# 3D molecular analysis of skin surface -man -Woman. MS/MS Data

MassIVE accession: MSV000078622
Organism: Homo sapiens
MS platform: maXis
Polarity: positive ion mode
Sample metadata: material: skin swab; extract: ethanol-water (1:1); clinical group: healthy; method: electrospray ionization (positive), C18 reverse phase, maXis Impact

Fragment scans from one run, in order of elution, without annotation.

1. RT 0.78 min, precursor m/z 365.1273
118.924|22
212.092|19
295.893|6
303.952|32
305.136|8
332.066|25
340.986|11
363.246|7
365.132|100

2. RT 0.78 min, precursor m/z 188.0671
97.051|20
128.948|42
130.961|55
131.961|55
134.943|42
143.114|100
145.959|29
152.956|55
156.036|52
163.946|43
165.010|49

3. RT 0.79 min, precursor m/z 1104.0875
181.084|36
183.066|36
183.098|100
184.093|44
185.089|49
602.714|20
715.761|40
722.722|36
728.888|20
859.653|30
919.307|37
922.024|24
929.946|21
932.163|20
944.014|38
961.652|32
981.292|32
1067.833|5

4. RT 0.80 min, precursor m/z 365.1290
185.143|11
212.103|18
261.719|8
270.937|14
280.978|22
290.936|4
301.144|11
312.270|5
312.970|13
325.121|17
329.095|12
333.083|13
348.179|6
353.892|5
357.180|10
359.882|12
360.441|11
363.223|15
365.134|100

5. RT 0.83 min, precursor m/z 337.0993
134.043|76
199.879|100
253.072|66
267.986|70
273.857|16
280.914|82
295.195|62
301.089|64
314.158|80
316.112|90
319.060|64
334.330|38
335.255|84

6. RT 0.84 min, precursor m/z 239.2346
93.006|68
95.089|62
101.913|48
105.037|100
108.044|47
136.927|35
145.951|31
151.108|37
151.978|32
179.078|54
188.022|40
205.092|38
206.137|41
215.027|27
217.274|18
224.134|45

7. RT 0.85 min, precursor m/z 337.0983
95.087|59
109.847|64
156.031|48
171.088|44
183.931|63
185.023|81
195.054|97
208.073|78
209.116|70
216.810|80
217.098|48
245.075|72
247.242|38
251.125|75
255.105|50
262.889|53
266.987|67
282.179|67
283.351|55
291.993|47
297.247|95
311.187|53
318.163|66
318.945|69
335.189|73
335.240|100

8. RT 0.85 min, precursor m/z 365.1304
157.084|56
165.092|33
189.071|91
205.931|83
244.106|72
279.122|50
283.803|65
301.158|100
327.303|56
329.911|59
330.667|20
332.113|43
342.185|76
343.666|56
359.251|56
362.082|69

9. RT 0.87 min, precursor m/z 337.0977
123.962|67
152.098|87
159.086|83
216.857|87
220.776|30
220.797|33
225.112|56
243.084|68
268.270|65
271.162|100
277.223|67
279.092|50
305.178|48
315.924|83
334.180|87
334.297|17
335.149|70

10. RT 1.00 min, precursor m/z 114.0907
94.415|13
114.089|100

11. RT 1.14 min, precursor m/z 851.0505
209.074|32
233.071|32
261.188|39
280.982|5
374.916|35
441.727|32
487.809|45
547.878|40
628.575|44
682.353|35
686.466|34
721.866|42
740.541|35
760.157|21
779.334|24
786.932|36
807.889|30
808.001|100
809.022|35
826.614|42
847.998|16

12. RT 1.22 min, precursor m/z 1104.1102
135.181|43
183.092|100
184.099|40
233.181|5
242.142|48
463.884|35
674.002|46
680.877|21
768.388|45
801.379|54
821.432|53
943.950|22
943.990|21
956.018|14
958.863|34
959.344|41
1014.785|45
1021.930|23
1096.627|19

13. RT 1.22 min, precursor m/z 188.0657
75.036|12
103.136|27
118.066|45
125.983|44
126.106|57
131.061|70
141.092|60
144.079|76
145.109|48
145.929|49
146.061|100
148.951|43
164.908|38
166.042|71
169.082|47
172.900|38

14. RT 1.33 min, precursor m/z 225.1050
114.091|100
116.072|80
121.105|71
141.955|82
205.087|56
209.143|15
223.092|82
223.169|62

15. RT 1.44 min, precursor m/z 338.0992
141.994|54
149.096|86
159.071|86
162.968|51
197.049|68
205.107|70
209.926|77
225.073|77
227.087|63
233.122|100
241.041|70
253.021|65
255.977|56
258.007|44
266.997|56
277.134|49
279.199|35
292.126|35
295.031|74
295.181|63
305.202|89
315.034|72
315.157|61
315.207|67
317.196|70
319.871|95
321.128|21
321.310|72
335.382|26
336.064|61
336.177|81
336.228|84

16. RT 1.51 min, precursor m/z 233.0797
170.036|43
176.980|25
177.227|19
185.059|35
200.061|40
215.199|32
216.046|35
217.788|18
231.169|48
233.078|100

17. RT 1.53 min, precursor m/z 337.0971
84.101|51
159.924|39
164.923|40
189.006|42
195.945|32
223.092|68
223.127|69
232.024|47
254.121|61
264.994|55
299.027|19
309.256|61
319.678|58
320.676|61
322.893|29
335.178|69
335.215|100

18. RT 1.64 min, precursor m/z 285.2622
91.051|56
129.048|69
137.132|41
164.093|59
176.993|65
191.176|17
220.208|49
225.103|65
230.976|45
245.003|51
257.249|50
258.253|36
265.136|44
283.076|50
283.150|47
283.260|100

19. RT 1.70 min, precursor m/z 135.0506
90.471|59
135.050|100

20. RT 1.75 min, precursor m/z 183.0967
97.969|58
98.976|28
114.956|11
121.100|28
141.956|100
142.049|9
142.954|36
143.182|24
143.958|29
146.936|33
155.070|24
181.004|29
181.076|22
183.096|85

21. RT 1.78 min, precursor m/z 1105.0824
183.066|39
183.098|100
411.124|24
504.871|26
576.800|4
764.184|28
790.033|16
826.866|7
838.410|40
843.454|15
853.984|34
922.060|33
926.738|37
937.731|28
944.019|28
958.562|7
966.874|30
1040.414|24

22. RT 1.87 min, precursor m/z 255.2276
105.031|60
147.115|69
150.058|92
151.038|40
157.117|56
165.128|62
197.145|79
198.042|75
217.039|33
217.112|77
219.108|81
229.225|100
234.190|10
234.943|63
236.064|58
237.988|73
253.138|62
253.176|50

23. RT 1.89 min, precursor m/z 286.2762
141.168|34
153.126|44
176.999|13
177.160|25
186.168|41
208.864|25
223.199|28
245.072|31
257.244|100
267.150|18
275.252|28
284.303|24

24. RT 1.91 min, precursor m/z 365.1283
95.060|76
113.857|47
144.032|61
172.064|98
206.080|65
229.885|71
264.767|84
279.109|73
295.113|73
313.027|100
344.206|24
350.281|57
363.193|53
363.258|53

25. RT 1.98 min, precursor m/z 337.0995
122.035|47
134.031|72
165.053|65
182.130|82
186.171|96
208.211|51
217.967|51
231.835|51
256.108|34
261.764|26
266.243|56
273.113|60
287.085|100
298.343|21
311.191|57
313.982|59
314.024|49
315.157|53
318.150|62
333.882|43
334.038|24

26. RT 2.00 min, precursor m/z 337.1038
114.089|9
115.959|8
116.042|14
116.122|4
128.960|12
146.968|7
186.141|8
205.192|10
219.208|9
238.960|17
273.853|8
279.238|14
294.160|12
295.137|12
299.368|13
299.843|10
301.873|8
311.195|8
313.150|10
326.900|14
331.200|11
335.167|11
335.192|12
335.222|8
337.104|100

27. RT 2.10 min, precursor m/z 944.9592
289.993|29
312.034|25
349.052|61
384.901|100
400.344|41
432.758|74
492.383|96
668.686|49
723.037|65
781.419|92
831.531|53
845.264|61
899.022|73
928.350|69
933.530|25
939.005|20

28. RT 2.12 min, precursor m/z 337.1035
91.066|11
116.968|8
172.103|8
188.188|8
193.107|4
198.971|9
220.034|6
225.127|12
243.063|10
245.072|10
275.232|7
276.224|6
282.113|9
284.152|8
285.173|6
293.021|6
303.314|6
311.044|7
312.066|3
313.129|6
313.954|9
314.149|5
319.184|7
321.153|8
334.009|8
334.166|6
335.174|6
335.217|8
337.105|100

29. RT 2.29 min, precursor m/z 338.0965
93.880|43
139.045|60
225.085|100
245.895|82
266.977|9
278.205|49
279.971|57
291.188|68
297.096|58
315.850|55
336.265|69

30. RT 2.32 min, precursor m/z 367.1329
106.035|10
215.009|10
229.789|11
279.169|7
293.751|7
300.827|4
303.026|9
308.047|6
323.129|7
332.894|9
335.131|11
342.196|8
344.189|11
351.295|10
362.250|6
364.203|3
365.081|4
365.136|100
365.271|2

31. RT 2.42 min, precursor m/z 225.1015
96.087|73
97.967|77
122.104|48
123.113|77
166.933|21
179.108|91
182.983|93
186.926|54
186.959|100
199.985|61
200.952|46
206.088|86
206.987|63
207.176|45
222.961|48
223.092|91

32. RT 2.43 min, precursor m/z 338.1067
211.996|36
221.925|56
224.104|52
231.058|48
253.021|39
253.063|35
265.065|35
280.034|27
284.985|19
290.831|32
291.099|37
313.196|22
314.921|38
338.102|100

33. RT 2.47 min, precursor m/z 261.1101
94.073|17
95.052|19
120.086|22
129.938|12
132.100|30
139.076|23
180.945|22
181.047|22
189.238|19
197.139|28
213.012|23
219.937|17
221.001|27
222.133|15
222.156|29
223.095|23
231.163|32
232.030|14
236.070|12
238.914|25
240.072|26
243.218|29
244.944|15
245.094|26
258.074|17
259.120|15
259.245|9
261.113|100

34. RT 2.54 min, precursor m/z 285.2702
129.055|25
131.105|30
150.998|30
173.157|50
197.119|23
215.202|31
223.092|41
242.142|27
257.246|30
258.250|36
265.260|34
283.145|100
283.180|47

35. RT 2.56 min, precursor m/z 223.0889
105.028|54
119.085|64
120.038|66
122.912|46
129.060|78
131.087|90
136.050|86
137.020|98
148.111|80
163.116|88
201.975|92
203.934|82
207.087|62
208.139|58
221.082|100

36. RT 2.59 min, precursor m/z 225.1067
80.096|21
107.045|20
111.077|16
116.070|16
137.097|17
145.930|23
154.187|27
178.996|16
184.994|16
186.950|16
203.057|18
203.796|3
207.148|27
208.105|8
208.136|18
209.074|19
221.872|11
223.056|14
223.096|100
223.119|10
225.109|58

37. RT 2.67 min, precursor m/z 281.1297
99.048|37
112.967|38
125.133|41
132.082|29
145.073|38
149.094|23
159.064|10
169.015|31
179.961|45
181.052|45
205.084|31
223.086|46
228.918|10
233.056|8
236.076|48
236.217|50
237.219|26
242.090|43
243.231|48
244.287|27
247.220|38
258.935|35
265.143|34
279.013|38
279.116|18
281.133|100

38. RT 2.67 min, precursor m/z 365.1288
125.869|8
140.134|14
149.026|9
167.064|10
171.047|10
184.948|8
185.040|8
208.068|3
228.042|9
243.107|9
250.086|11
264.771|5
285.900|6
287.227|3
287.724|4
298.157|4
309.074|9
309.228|8
310.167|6
321.050|10
361.121|13
362.140|5
363.140|9
365.134|100

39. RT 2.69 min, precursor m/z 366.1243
87.866|56
102.082|56
114.138|91
173.044|53
191.058|65
194.796|62
245.081|78
250.949|65
252.038|64
283.201|60
299.120|76
303.217|18
312.365|78
316.941|35
324.124|73
325.164|69
342.178|11
345.011|76
363.941|51
364.207|100

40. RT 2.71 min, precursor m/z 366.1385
120.065|37
135.052|35
198.185|26
213.154|19
223.922|42
226.111|14
226.967|28
243.029|41
243.097|32
249.001|14
250.067|11
274.005|37
274.183|31
281.131|51
301.148|42
301.677|49
355.166|42
363.398|10
363.668|10
366.143|100
